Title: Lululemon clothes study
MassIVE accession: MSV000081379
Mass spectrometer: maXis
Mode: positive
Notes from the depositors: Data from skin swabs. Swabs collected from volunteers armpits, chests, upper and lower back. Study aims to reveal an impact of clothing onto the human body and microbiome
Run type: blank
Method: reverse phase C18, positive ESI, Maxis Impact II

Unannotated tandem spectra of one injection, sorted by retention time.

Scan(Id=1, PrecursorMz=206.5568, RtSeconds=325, ms2=[(81.033, 19), (105.034, 100), (106.041, 23), (160.993, 11), (179.002, 17), (187.999, 17), (190.976, 16), (195.045, 11), (197.013, 17), (204.061, 20), (205.018, 17)])

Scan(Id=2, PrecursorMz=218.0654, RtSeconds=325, ms2=[(105.014, 13), (105.034, 100), (105.058, 21), (106.036, 43), (154.098, 14), (157.084, 16), (160.992, 17), (179.002, 46), (195.046, 33), (197.013, 47), (202.010, 25), (204.053, 22), (214.959, 13), (215.025, 62)])

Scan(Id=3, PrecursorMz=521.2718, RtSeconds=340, ms2=[(137.095, 11), (149.106, 14), (158.997, 13), (184.067, 13), (195.065, 11), (205.121, 12), (221.081, 14), (223.117, 16), (225.141, 11), (271.121, 11), (273.164, 15), (291.149, 13), (333.138, 12), (335.410, 12), (354.044, 17), (371.180, 11), (417.036, 11), (423.208, 12), (431.284, 12), (432.729, 12), (444.721, 12), (450.987, 12), (464.047, 11), (468.071, 12), (507.498, 14), (518.345, 13), (519.274, 14), (521.272, 100)])

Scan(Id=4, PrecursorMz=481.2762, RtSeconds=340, ms2=[(129.128, 20), (149.101, 18), (151.112, 26), (163.111, 27), (187.996, 17), (189.109, 23), (193.120, 21), (209.113, 28), (213.121, 16), (247.148, 17), (263.124, 23), (267.106, 17), (274.014, 17), (274.156, 29), (295.128, 17), (301.221, 16), (307.195, 20), (339.207, 29), (385.668, 22), (428.913, 18), (440.134, 23), (445.292, 20), (471.209, 28), (472.043, 30), (478.347, 17), (479.196, 19), (479.297, 18), (481.279, 100)])

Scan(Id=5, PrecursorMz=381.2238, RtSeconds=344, ms2=[(93.066, 6), (119.073, 5), (137.083, 3), (209.047, 4), (209.078, 4), (227.130, 5), (250.065, 5), (250.093, 4), (258.112, 4), (263.072, 3), (276.194, 3), (288.805, 4), (310.927, 4), (329.173, 5), (332.165, 4), (334.313, 4), (341.109, 5), (341.683, 6), (354.186, 6), (355.721, 4), (362.999, 8), (363.151, 6), (365.180, 7), (372.205, 9), (379.141, 3), (379.206, 5), (379.246, 8), (381.224, 100)])

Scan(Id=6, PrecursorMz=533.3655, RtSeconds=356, ms2=[(112.080, 13), (123.048, 19), (193.124, 13), (199.102, 16), (221.022, 18), (229.031, 13), (255.085, 15), (261.135, 13), (278.184, 12), (279.098, 16), (303.153, 13), (309.199, 14), (331.277, 13), (347.213, 15), (347.250, 13), (355.211, 13), (361.247, 16), (425.333, 13), (426.797, 18), (460.242, 17), (496.314, 14), (499.322, 13), (512.780, 22), (526.087, 19), (530.435, 14), (531.295, 21), (531.329, 13), (533.366, 100)])

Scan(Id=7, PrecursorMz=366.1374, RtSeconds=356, ms2=[(151.114, 42), (173.103, 51), (185.133, 76), (201.046, 49), (203.061, 22), (211.056, 22), (211.143, 25), (219.061, 31), (227.034, 39), (236.089, 42), (261.106, 29), (283.074, 37), (292.149, 49), (296.893, 47), (297.140, 25), (300.134, 41), (303.160, 41), (320.692, 49), (323.114, 53), (333.193, 49), (337.160, 49), (347.228, 27), (349.953, 20), (351.236, 61), (351.281, 54), (352.162, 41), (364.382, 39), (366.140, 100)])

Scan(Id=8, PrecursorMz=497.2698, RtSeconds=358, ms2=[(111.078, 74), (115.113, 51), (129.085, 60), (157.087, 64), (167.064, 45), (184.074, 57), (193.126, 47), (195.135, 55), (197.132, 66), (209.137, 74), (237.136, 60), (245.074, 47), (265.105, 60), (282.917, 100), (293.065, 49), (323.179, 55), (336.195, 53), (351.146, 62), (357.229, 68), (361.234, 62), (430.665, 66), (446.214, 53), (449.826, 66), (481.318, 51), (482.295, 47), (495.299, 81), (495.332, 74), (495.369, 55)])

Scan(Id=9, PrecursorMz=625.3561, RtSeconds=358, ms2=[(123.083, 17), (151.119, 17), (177.132, 18), (187.096, 23), (219.099, 15), (239.118, 20), (269.118, 23), (317.220, 17), (321.198, 18), (332.656, 15), (337.211, 16), (339.116, 18), (351.221, 16), (353.236, 15), (397.181, 18), (400.318, 19), (408.263, 16), (409.211, 23), (415.294, 15), (425.034, 20), (436.329, 15), (437.255, 18), (501.247, 17), (534.056, 20), (611.425, 17), (622.023, 16), (623.376, 25), (625.355, 100)])

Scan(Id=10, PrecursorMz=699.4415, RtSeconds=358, ms2=[(123.042, 8), (123.079, 8), (193.090, 9), (193.129, 10), (237.079, 9), (242.162, 8), (261.193, 8), (289.270, 8), (353.240, 8), (364.197, 8), (365.219, 10), (375.174, 10), (375.248, 8), (394.171, 9), (415.246, 8), (471.353, 21), (512.231, 8), (607.636, 10), (608.701, 9), (614.197, 9), (664.414, 9), (670.805, 9), (696.404, 9), (696.842, 9), (697.336, 10), (697.393, 17), (697.462, 25), (699.447, 100)])

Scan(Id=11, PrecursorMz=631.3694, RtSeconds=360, ms2=[(125.102, 20), (194.110, 24), (217.153, 19), (218.151, 22), (223.091, 24), (227.091, 22), (227.127, 100), (238.159, 24), (253.203, 25), (256.222, 21), (313.218, 23), (389.205, 21), (397.225, 48), (415.238, 35), (416.220, 27), (441.268, 20), (443.265, 81), (444.268, 22), (458.693, 22), (466.200, 20), (482.731, 24), (531.299, 24), (531.735, 22), (555.967, 22), (557.240, 23), (568.330, 27), (595.356, 24), (613.364, 38)])

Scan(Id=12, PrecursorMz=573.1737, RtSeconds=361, ms2=[(111.085, 16), (113.060, 13), (126.100, 13), (161.062, 13), (171.114, 12), (207.140, 12), (209.044, 15), (211.065, 12), (227.133, 13), (233.068, 13), (243.132, 13), (304.132, 15), (313.274, 12), (315.233, 13), (347.093, 12), (365.245, 12), (381.086, 19), (416.252, 13), (430.272, 13), (440.255, 12), (452.139, 13), (457.690, 14), (545.195, 13), (553.312, 12), (557.389, 13), (571.288, 15), (571.363, 12), (573.175, 100)])
